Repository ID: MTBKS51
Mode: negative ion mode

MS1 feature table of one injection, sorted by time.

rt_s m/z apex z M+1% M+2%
1034 613.444 6.2e1 - - -
1034 1176.856 4.8e1 - - -
1034 485.290 4.2e1 - - -
1034 1023.777 3.4e1 - - -
1034 1281.896 2.9e1 - - -
1034 972.771 2.9e1 - - -
1034 1223.877 2.9e1 - - -
1035 885.691 6.3e1 - - -
1035 1073.792 2.7e1 - - -
1035 1028.823 2.4e1 - - -
1035 1117.843 7.8e1 - - -
1035 1163.870 6.3e1 - - -
1035 1226.908 5.0e1 - - -
1035 1156.846 4.9e1 - - -
1035 1021.726 4.1e1 - - -
1035 1159.845 3.6e1 - - -
1035 982.810 3.5e1 - - -
1035 912.719 3.4e1 - - -
1035 1027.800 3.4e1 - - -
1035 1233.822 3.1e1 - - -
1035 949.749 3.1e1 - - -
1035 529.426 3.1e1 - - -
1035 1338.001 3.1e1 - - -
1035 1043.785 3.0e1 - - -
1035 822.609 2.8e1 - - -
1035 1191.850 2.7e1 - - -
1035 925.242 2.5e1 - - -
1036 775.582 7.3e1 - - -
1036 1080.789 4.2e1 - - -
1036 1152.857 3.3e1 - - -
1036 941.695 3.2e1 - - -
1036 114.935 2.2e1 - - -
1036 199.857 4.2e1 - - -
1036 1227.892 3.8e1 - - -
1036 1094.849 3.7e1 - - -
1036 577.453 2.9e1 - - -
1037 966.796 5.6e1 - - -
1037 876.461 3.4e1 - - -
1037 995.753 3.3e1 - - -
1037 1001.820 3.1e1 - - -
